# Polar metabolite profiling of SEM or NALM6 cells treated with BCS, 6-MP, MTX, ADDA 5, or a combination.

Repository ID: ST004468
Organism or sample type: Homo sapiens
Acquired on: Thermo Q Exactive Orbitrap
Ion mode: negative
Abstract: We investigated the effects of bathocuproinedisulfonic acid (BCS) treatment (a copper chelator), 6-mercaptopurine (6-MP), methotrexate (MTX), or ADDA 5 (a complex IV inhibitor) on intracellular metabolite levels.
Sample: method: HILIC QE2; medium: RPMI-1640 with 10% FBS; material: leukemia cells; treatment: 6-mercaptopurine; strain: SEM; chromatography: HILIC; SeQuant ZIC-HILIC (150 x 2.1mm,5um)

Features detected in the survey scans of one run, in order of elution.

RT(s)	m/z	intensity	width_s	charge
515	540.084	2.7e5	4	-
515	466.084	2.7e5	9	-
515	408.060	2.5e5	15	-
515	347.043	2.4e5	6	-
515	379.069	2.2e5	18	-
515	229.036	2.2e5	6	-
515	232.047	2.1e5	13	-
515	406.993	2.0e5	5	-
515	346.059	1.9e5	4	-
515	533.975	1.8e5	9	-
515	393.049	1.8e5	4	-
515	481.020	1.7e5	4	-
515	289.056	1.7e5	4	-
515	405.048	1.6e5	10	-
515	491.049	1.6e5	4	-
516	395.968	2.5e6	17	-
516	362.042	1.4e6	16	-
516	586.993	3.9e5	5	1
518	260.992	1.2e6	4	-
518	259.984	6.3e5	3	-
518	258.984	4.2e5	4	-
518	229.986	2.7e5	7	-
520	409.043	1.0e6	12	1
520	247.046	8.8e5	14	-
520	229.977	4.7e5	4	-
520	405.029	4.0e5	6	-
520	308.099	3.9e5	9	-
520	408.047	3.6e5	6	-
520	406.044	2.7e5	12	-
520	251.017	2.5e5	4	-
520	373.078	2.5e5	4	-
520	222.992	2.4e5	4	-
520	244.023	2.2e5	4	-
520	439.073	2.2e5	7	-
520	324.066	2.1e5	20	-
520	400.069	2.1e5	9	-
520	512.089	2.1e5	12	-
520	244.046	1.9e5	12	-
520	449.106	1.8e5	10	-
520	256.047	1.7e5	4	-
523	226.997	2.4e6	13	-
523	309.047	8.1e5	9	-
523	401.066	5.0e5	7	1
523	506.981	4.9e5	12	1
523	281.028	4.1e5	9	-
523	423.059	3.0e5	6	-
523	297.023	2.7e5	11	-
523	398.058	2.7e5	7	-
523	304.068	2.3e5	21	-
523	432.061	2.1e5	18	-
523	345.075	2.0e5	4	-
523	385.052	1.7e5	9	-
524	423.090	7.5e5	6	1
524	103.004	2.6e6	19	-
524	141.032	2.1e6	9	-
524	323.062	1.5e6	19	-
524	231.051	9.8e5	9	1
524	228.994	7.9e5	12	-
524	208.986	7.2e5	7	-
524	118.052	6.0e5	10	-
524	226.013	5.6e5	9	-
524	154.016	5.5e5	29	-
524	98.967	4.3e5	9	-
524	164.029	4.3e5	13	-
524	174.042	4.2e5	15	-
524	123.021	4.1e5	4	-
524	515.089	3.2e5	11	1
524	237.062	3.0e5	6	-
524	183.007	2.5e5	4	-
524	228.010	1.9e5	12	-
524	395.083	1.8e5	14	-
524	158.994	1.7e5	6	-
524	174.013	1.7e5	9	-
525	393.079	3.3e5	6	1
525	364.057	2.1e6	9	-
525	105.020	1.7e6	40	-
525	305.052	1.2e6	14	-
525	311.062	1.1e6	3	-
525	242.080	7.7e5	12	1
525	291.083	6.7e5	6	1
525	133.016	6.0e5	28	-
525	234.062	5.8e5	12	-
525	319.048	5.7e5	4	1
525	375.086	5.5e5	9	1
525	391.089	4.8e5	13	-
525	123.063	3.5e5	12	-
525	281.051	3.4e5	5	-
525	371.046	3.2e5	13	-
525	307.031	2.9e5	6	-
525	162.014	2.3e5	15	-
525	292.074	2.2e5	15	-
525	325.041	2.2e5	12	-
525	153.032	2.0e5	10	-
525	395.064	1.9e5	6	-
525	319.031	1.9e5	5	-
528	165.033	7.7e5	12	-
528	233.067	7.3e5	11	-
528	439.149	7.2e5	12	1
528	309.047	4.0e5	7	-
528	484.019	3.1e5	16	-
